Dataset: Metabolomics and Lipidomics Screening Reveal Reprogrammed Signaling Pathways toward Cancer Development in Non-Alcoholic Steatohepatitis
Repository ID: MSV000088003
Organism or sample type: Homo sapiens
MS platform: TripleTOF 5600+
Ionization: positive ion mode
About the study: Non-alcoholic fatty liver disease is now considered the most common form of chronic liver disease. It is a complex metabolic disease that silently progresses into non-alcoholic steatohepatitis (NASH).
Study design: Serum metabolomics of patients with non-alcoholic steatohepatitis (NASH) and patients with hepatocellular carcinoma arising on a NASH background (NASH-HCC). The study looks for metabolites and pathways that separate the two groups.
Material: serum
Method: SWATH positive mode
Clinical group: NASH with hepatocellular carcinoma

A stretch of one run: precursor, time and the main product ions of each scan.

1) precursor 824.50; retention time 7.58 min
[
822.440=45
821.419=28
820.516=35
820.464=20
820.403=19
819.353=19
818.516=23
818.392=22
817.995=19
817.480=29
816.469=85
815.409=19
812.432=20
812.372=23
811.404=21
810.410=33
809.501=95
808.500=100
807.464=25
806.460=40
806.402=22
804.445=49
803.938=44
803.434=33
796.429=29
754.458=31
753.459=25
749.407=26
]

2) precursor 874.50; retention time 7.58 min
[
872.446=6
871.955=8
870.958=7
868.514=6
867.373=9
866.502=6
865.463=12
864.473=20
863.500=11
862.495=31
862.317=5
861.494=55
860.949=8
860.489=100
857.501=5
856.502=8
855.505=29
854.505=46
853.459=8
852.528=13
852.383=6
852.027=6
851.411=15
850.450=6
840.514=10
839.506=33
838.511=71
836.494=11
579.520=5
274.090=7
]

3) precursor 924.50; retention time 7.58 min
[
922.502=19
922.221=20
921.761=30
920.489=43
920.208=25
919.476=26
918.551=18
918.464=16
916.472=20
915.544=21
915.414=16
914.460=18
914.373=23
913.929=35
912.441=19
911.476=37
910.487=37
909.487=63
908.498=100
907.745=16
907.482=17
906.484=89
905.554=46
905.490=18
905.198=22
904.949=16
903.528=20
903.462=26
903.022=16
902.444=30
901.478=16
896.467=23
860.497=24
]

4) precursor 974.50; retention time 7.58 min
[
974.507=7
972.548=71
972.112=6
971.562=100
970.517=10
968.753=8
968.530=10
968.181=15
967.847=10
967.512=8
966.498=16
966.160=14
965.553=19
962.549=13
961.828=12
961.521=26
961.168=8
960.863=6
960.566=11
959.547=14
958.476=8
955.194=8
954.851=17
954.525=29
954.185=60
953.846=58
953.515=34
952.580=10
951.905=6
951.594=16
950.575=24
949.572=16
943.480=6
933.566=6
877.438=6
811.139=5
]

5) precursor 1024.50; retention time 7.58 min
[
1022.489=12
1022.137=14
1021.803=11
1021.549=17
1021.478=18
1020.552=23
1019.575=41
1018.568=37
1017.559=26
1017.450=12
1016.634=13
1016.557=13
1015.498=17
1014.986=21
1014.625=25
1013.940=16
1013.549=21
1012.609=12
1011.039=17
1010.512=29
1008.510=15
1007.556=17
1007.500=23
1006.552=56
1005.547=100
1004.543=51
1004.233=12
1003.564=89
1003.334=11
1002.549=18
1001.589=15
1001.399=16
1000.603=11
994.505=14
976.589=16
973.559=24
]

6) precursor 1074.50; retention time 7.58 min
[
1072.560=54
1072.509=31
1072.035=26
1070.634=54
1069.576=26
1068.283=31
1067.624=26
1066.664=41
1066.529=62
1066.127=36
1065.829=57
1064.792=26
1064.672=46
1061.840=26
1061.641=28
1060.621=44
1058.736=26
1058.630=95
1058.097=31
1057.598=54
1057.244=61
1056.608=46
1056.457=33
1055.598=100
1054.828=23
1054.678=25
1054.591=41
1054.380=41
1051.524=41
971.565=24
880.330=28
]

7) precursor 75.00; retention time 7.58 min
[
70.063=3
69.044=27
65.037=6
61.038=18
61.028=2
60.082=10
60.044=6
59.050=100
57.034=5
56.051=7
55.052=4
53.038=5
53.002=10
51.023=8
]

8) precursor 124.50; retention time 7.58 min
[
122.098=5
121.087=4
121.030=10
120.084=4
119.087=9
118.084=100
117.060=9
116.057=6
115.073=7
114.089=7
114.066=6
109.009=3
108.078=4
107.071=4
106.061=6
100.074=4
93.057=7
92.047=4
91.052=8
85.061=7
84.043=5
79.054=9
77.035=7
75.041=5
73.064=24
72.079=8
71.070=3
70.065=9
69.068=4
65.038=11
59.071=15
59.048=24
58.064=55
56.048=4
55.053=4
53.038=3
]

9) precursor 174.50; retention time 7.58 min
[
172.156=17
170.097=41
169.083=18
168.147=24
163.117=20
163.037=41
162.113=98
161.096=34
158.092=17
157.088=28
151.103=22
149.116=24
149.023=100
141.957=19
136.048=26
135.096=17
135.045=61
133.065=43
123.116=42
119.085=17
118.089=19
117.063=34
115.055=38
114.131=21
107.049=17
105.070=32
105.034=41
95.085=22
91.053=25
81.070=23
79.053=18
77.040=25
73.062=55
70.065=18
69.068=17
59.048=37
]

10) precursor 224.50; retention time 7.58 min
[
220.180=21
216.159=16
215.131=14
206.163=12
205.158=58
205.096=12
203.144=15
177.129=13
177.057=17
165.058=19
159.065=32
158.027=12
149.022=81
147.081=19
145.098=13
137.061=12
134.060=27
133.069=13
130.050=100
129.128=15
129.068=38
128.063=13
121.066=17
112.899=15
111.118=15
105.068=14
100.075=13
93.070=36
91.053=30
85.027=17
84.044=38
81.069=11
77.037=18
69.070=24
59.049=21
58.065=12
]

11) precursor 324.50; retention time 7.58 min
[
322.212=56
321.127=45
319.166=52
317.120=44
314.203=26
311.172=29
309.261=21
309.154=45
307.111=35
305.164=22
305.139=20
304.197=52
301.135=40
297.188=39
297.160=22
291.162=42
285.196=22
283.171=37
272.115=22
271.089=30
265.181=22
239.153=28
215.024=26
177.110=35
169.082=22
163.094=34
162.089=36
133.085=100
131.068=27
129.050=20
114.892=21
112.896=28
111.114=20
98.980=25
89.058=40
87.044=31
]

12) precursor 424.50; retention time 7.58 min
[
420.262=4
419.764=7
419.260=3
418.261=5
417.262=19
416.261=61
415.254=100
413.942=2
412.224=2
411.225=9
410.188=3
409.186=13
404.191=2
402.234=2
397.244=6
372.235=3
371.231=12
353.222=3
327.203=10
309.194=8
283.176=4
265.163=9
239.150=3
221.140=15
207.123=2
195.121=3
178.117=5
177.112=43
175.096=4
134.090=12
133.086=78
131.071=5
103.038=4
90.063=3
89.059=31
87.044=5
]

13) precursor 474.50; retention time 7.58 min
[
472.274=15
469.196=4
468.196=2
467.191=12
460.302=4
459.296=2
457.248=4
456.245=12
455.236=48
454.216=50
453.209=100
451.217=3
445.119=3
341.021=3
155.071=2
133.087=4
]

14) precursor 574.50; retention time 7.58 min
[
572.345=35
571.258=37
570.344=20
570.296=23
569.243=30
568.293=42
567.239=21
566.248=23
564.324=21
562.311=40
561.312=74
560.815=19
560.290=47
559.311=21
559.260=18
557.347=40
557.261=74
556.349=100
555.791=29
555.238=36
554.331=18
553.302=19
553.236=40
552.836=23
552.324=45
551.311=24
551.234=21
514.249=18
195.116=20
]

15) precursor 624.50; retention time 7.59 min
[
622.355=66
620.330=22
619.323=15
617.360=13
616.371=27
615.355=20
615.262=22
614.340=28
614.220=13
613.324=52
613.243=19
613.190=11
612.312=100
612.181=25
611.310=14
611.185=49
610.327=20
610.180=51
609.360=17
608.344=28
607.369=16
606.343=39
605.338=70
604.339=12
603.329=15
602.348=16
601.363=12
601.264=16
588.359=13
587.353=11
586.369=14
574.361=12
356.068=13
355.071=33
]

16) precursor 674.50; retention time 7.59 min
[
672.397=23
672.342=28
671.348=42
671.280=36
670.379=71
669.395=34
668.355=78
667.385=69
666.391=64
662.909=22
661.392=22
660.365=28
660.295=22
659.290=74
658.293=50
657.343=48
657.272=81
656.375=24
656.315=29
654.382=27
654.331=33
653.893=36
653.387=61
652.374=100
650.358=34
649.375=24
642.414=21
641.403=26
429.094=21
]

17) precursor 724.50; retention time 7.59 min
[
722.378=25
721.388=36
720.930=14
717.294=18
715.896=20
715.643=17
715.397=30
713.424=18
712.420=21
712.358=14
711.443=18
710.402=16
710.359=14
709.426=41
708.416=57
707.417=100
706.410=19
705.404=33
704.314=17
703.326=34
702.332=13
701.315=21
700.418=17
698.440=24
697.940=14
697.418=41
686.432=12
685.430=40
684.429=11
683.430=14
675.931=12
642.395=26
624.382=16
]

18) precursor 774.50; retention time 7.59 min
[
772.479=10
772.375=10
770.431=15
769.440=16
769.380=16
768.428=50
767.430=94
766.398=59
765.400=100
764.476=9
764.412=13
763.445=16
763.345=13
761.307=12
760.397=8
760.241=8
758.446=12
758.223=13
757.444=18
756.474=8
756.396=12
755.419=31
754.399=51
753.982=9
753.400=91
752.946=10
752.430=19
751.420=29
750.419=44
743.435=14
742.455=9
735.344=11
728.445=11
727.440=36
710.430=9
709.442=10
]

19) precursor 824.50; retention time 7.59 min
[
822.497=22
821.514=34
820.481=36
820.433=27
818.462=29
818.371=21
818.012=21
817.463=26
816.470=50
814.419=42
813.416=39
812.441=20
811.462=24
810.489=59
809.493=64
808.485=100
807.421=25
807.333=21
806.478=49
805.919=24
805.321=25
804.473=27
803.938=43
803.439=70
803.348=30
802.460=35
796.496=24
794.487=48
793.384=20
753.441=43
]

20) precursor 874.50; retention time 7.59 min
[
871.464=5
870.968=5
869.424=4
867.534=4
867.341=4
865.482=6
865.365=4
864.474=24
863.481=6
862.492=25
861.497=57
860.495=100
859.427=5
857.489=6
856.517=7
855.971=4
855.507=15
854.493=33
852.496=8
851.439=12
850.444=6
840.509=5
839.498=11
838.504=27
836.495=5
800.375=4
795.401=5
766.374=4
]

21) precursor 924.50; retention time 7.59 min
[
921.490=24
920.491=18
920.167=15
919.515=24
918.515=36
918.433=19
917.402=35
917.021=23
915.422=32
914.179=20
913.842=23
912.549=43
911.537=19
911.463=24
910.513=24
910.446=34
909.482=76
909.355=22
908.487=100
908.249=33
907.478=44
907.242=30
906.880=18
906.521=53
905.548=49
904.460=37
904.224=16
903.943=20
903.480=28
901.490=37
861.512=21
860.508=39
838.505=22
]

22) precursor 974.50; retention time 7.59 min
[
972.561=61
971.556=100
968.841=5
968.520=7
968.403=10
968.201=5
967.849=7
967.528=11
967.196=10
966.853=9
966.541=16
966.175=5
965.540=12
964.568=7
963.543=7
962.527=16
962.184=5
961.856=7
961.527=25
961.180=15
960.846=10
960.566=12
959.560=27
958.518=8
955.199=6
954.856=16
954.519=25
954.185=31
953.853=50
953.519=27
951.584=5
950.581=13
949.580=13
947.531=7
]

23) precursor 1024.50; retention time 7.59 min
[
1021.526=11
1020.786=9
1020.536=40
1019.531=38
1018.911=25
1018.562=21
1018.217=25
1018.019=19
1017.530=40
1014.444=15
1012.610=21
1011.546=23
1011.031=20
1010.723=10
1010.535=31
1009.551=14
1008.521=27
1007.672=17
1007.596=14
1007.540=19
1006.543=84
1006.020=9
1005.540=100
1004.538=39
1004.479=11
1003.553=75
1002.577=10
1001.513=33
1000.591=16
1000.481=17
996.554=23
988.834=10
979.845=16
949.526=18
]

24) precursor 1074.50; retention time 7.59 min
[
1072.585=21
1072.557=24
1071.697=26
1071.662=44
1071.512=21
1070.617=100
1068.930=29
1068.708=42
1067.953=31
1064.654=26
1062.695=24
1062.430=57
1060.621=57
1059.536=21
1058.185=26
1058.047=21
1057.582=23
1056.594=34
1054.201=26
1053.524=31
1052.313=21
1051.740=41
1051.516=52
1051.047=31
1050.793=21
1050.564=21
1029.169=20
964.052=20
]

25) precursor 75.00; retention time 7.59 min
[
73.064=4
72.081=5
71.944=2
69.043=25
65.037=4
61.032=15
60.069=6
60.047=4
60.040=4
59.049=100
58.027=4
56.046=6
55.053=13
53.037=5
53.001=9
51.020=4
]

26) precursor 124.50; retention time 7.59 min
[
121.033=21
120.080=6
119.087=11
118.086=100
116.072=6
114.093=7
114.064=5
109.011=7
108.079=9
106.064=11
103.055=5
93.059=9
92.053=6
91.054=9
89.060=7
85.055=6
84.047=8
81.068=7
79.055=14
77.039=20
73.064=29
72.081=10
70.065=12
69.070=7
69.037=5
65.038=18
61.067=5
61.029=6
60.045=5
59.073=22
59.049=29
58.065=71
57.033=5
56.049=6
55.055=10
53.039=6
]

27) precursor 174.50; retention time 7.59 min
[
171.101=25
170.093=26
163.119=22
163.039=68
162.112=96
161.096=28
157.087=38
151.113=32
150.032=28
149.023=100
145.071=24
135.100=28
135.044=65
133.066=25
128.062=23
121.028=24
120.082=26
117.069=45
109.102=23
109.064=28
107.083=26
107.048=56
105.069=36
105.033=57
97.969=26
91.056=33
84.959=42
81.069=36
79.054=27
77.038=45
73.065=46
70.064=25
69.070=37
65.039=24
59.049=48
55.054=22
]

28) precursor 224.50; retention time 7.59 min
[
222.116=22
220.181=37
219.177=14
217.164=21
217.107=20
216.160=60
215.127=33
214.092=17
207.167=20
206.164=23
205.161=81
203.143=13
199.168=13
188.069=15
187.101=20
177.055=24
173.086=13
165.060=31
163.074=13
161.097=17
160.099=14
159.064=22
149.024=81
147.076=19
145.100=15
134.061=22
130.051=100
129.068=20
119.085=17
111.118=13
101.075=13
100.076=48
93.069=21
91.053=18
84.043=17
77.037=13
]

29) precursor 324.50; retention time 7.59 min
[
322.208=39
321.134=40
319.175=28
317.114=53
311.172=63
310.187=29
309.176=29
307.121=28
305.132=74
303.140=26
302.139=30
301.142=55
297.165=56
291.140=31
290.184=35
283.174=73
249.158=40
241.159=35
237.166=35
237.117=28
209.064=26
197.926=26
195.121=30
187.106=25
177.110=48
174.990=25
157.098=27
151.093=25
149.020=61
133.084=100
129.055=30
114.895=31
112.893=28
89.058=68
86.058=52
59.054=30
]

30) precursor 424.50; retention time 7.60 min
[
420.258=4
419.757=8
419.258=3
418.259=5
417.262=16
416.258=57
415.252=100
412.220=2
411.220=10
409.183=12
404.197=2
397.244=4
385.202=3
371.226=12
353.213=3
327.201=10
309.190=8
283.172=5
270.164=3
265.162=10
239.148=3
221.137=14
219.124=2
195.121=3
178.114=5
177.111=43
175.095=5
147.063=2
134.088=9
133.084=73
131.068=6
103.039=4
90.062=3
89.058=32
87.043=6
86.059=3
]

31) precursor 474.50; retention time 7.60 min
[
472.275=14
469.185=4
468.190=4
467.189=10
460.303=4
459.289=3
457.248=4
456.248=14
455.239=43
454.213=40
453.208=100
451.758=2
451.209=4
445.117=3
429.087=2
341.018=3
261.131=2
133.085=4
89.059=2
]

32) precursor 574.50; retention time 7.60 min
[
572.342=43
571.232=55
570.346=58
569.812=33
569.259=53
569.219=35
568.296=48
564.315=60
563.322=45
562.322=34
561.304=63
560.283=37
559.831=26
558.310=34
557.356=34
557.252=82
556.345=100
555.227=44
554.324=32
554.240=29
553.834=27
553.225=59
552.844=26
552.316=49
551.840=28
551.208=36
542.321=29
538.823=25
531.833=27
531.321=30
301.190=29
]

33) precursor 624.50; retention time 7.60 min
[
622.360=68
621.347=15
620.336=23
619.322=29
616.359=34
615.313=11
614.356=21
614.303=15
613.319=52
613.252=16
612.321=100
612.181=35
611.313=13
611.182=32
610.316=24
610.183=44
609.369=21
608.342=35
606.340=13
605.340=61
604.336=18
602.367=16
598.360=12
594.343=13
587.354=11
586.362=17
574.365=14
355.072=33
281.053=11
]

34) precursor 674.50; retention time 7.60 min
[
671.395=22
671.345=19
671.263=19
670.383=15
670.326=19
669.365=27
668.344=53
667.403=45
666.384=58
665.399=22
664.376=19
663.323=17
662.905=16
662.409=16
661.907=19
660.894=21
659.286=43
658.359=30
658.284=17
657.271=100
656.414=17
656.345=26
655.284=29
654.350=64
653.374=57
652.868=16
652.351=87
651.324=21
649.373=20
645.399=17
642.415=28
]

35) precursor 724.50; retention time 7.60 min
[
722.371=29
721.377=25
720.366=13
719.422=11
718.971=14
717.354=11
716.153=12
715.646=13
715.390=34
714.367=12
713.396=17
712.411=20
711.480=11
711.406=22
710.432=15
710.365=11
709.420=67
708.410=35
707.403=100
706.415=16
705.398=21
705.320=11
703.374=15
701.939=12
701.436=14
701.322=22
698.437=13
697.436=24
685.428=45
624.380=14
201.125=12
]

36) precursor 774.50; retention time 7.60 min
[
770.426=16
769.407=20
768.694=8
768.420=49
767.429=93
766.406=62
765.399=100
764.447=21
763.921=13
763.436=25
762.408=11
761.426=10
760.200=13
759.410=11
759.230=10
757.457=11
756.388=11
755.425=18
754.475=14
754.397=43
753.981=12
753.406=89
752.911=9
752.398=16
751.439=38
750.422=24
743.445=9
742.463=9
741.473=13
727.451=14
697.433=12
348.056=9
]

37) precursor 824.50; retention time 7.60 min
[
821.482=81
820.478=59
819.465=50
818.470=100
818.413=27
817.469=62
817.111=27
816.473=94
815.397=27
814.412=44
812.422=63
811.458=63
811.402=30
810.466=65
810.404=40
809.506=61
809.029=46
808.498=92
808.453=44
808.383=38
806.421=34
805.927=26
805.464=57
804.473=48
803.936=57
803.385=71
803.326=78
796.488=40
792.481=51
754.465=44
753.449=46
668.421=30
512.211=27
]

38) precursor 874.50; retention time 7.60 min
[
871.447=9
870.475=9
869.525=8
868.501=9
867.524=6
867.377=9
866.472=18
865.483=15
864.471=30
863.501=15
863.376=7
862.492=31
861.496=70
860.492=100
859.980=6
856.529=10
855.504=38
854.501=61
853.520=10
853.409=10
852.521=23
852.378=8
851.351=8
850.468=12
840.537=14
839.510=48
838.515=79
836.502=12
834.502=6
820.485=8
274.097=8
]

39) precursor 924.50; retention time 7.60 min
[
922.554=44
921.544=27
921.475=38
920.913=44
920.525=38
919.881=31
919.543=34
918.478=62
917.554=45
916.486=24
916.111=27
915.590=34
912.571=34
911.473=27
911.169=32
910.528=36
909.494=51
909.425=27
908.512=53
908.478=100
907.961=24
906.968=32
906.552=43
906.489=65
905.554=72
904.441=29
902.515=48
901.483=36
900.470=30
900.165=30
861.490=33
860.507=32
859.510=30
838.502=25
]

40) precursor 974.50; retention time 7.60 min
[
972.557=79
971.561=100
969.579=6
968.866=7
968.194=10
967.874=6
967.536=12
967.190=17
966.843=15
966.592=6
966.512=13
966.167=7
965.570=9
964.860=7
963.527=7
962.537=12
962.194=7
961.855=12
961.534=25
961.185=8
960.855=7
960.559=11
959.580=9
959.521=10
955.551=6
955.183=7
954.860=13
954.529=23
954.190=43
953.858=51
953.520=39
951.586=10
950.582=12
949.562=12
]
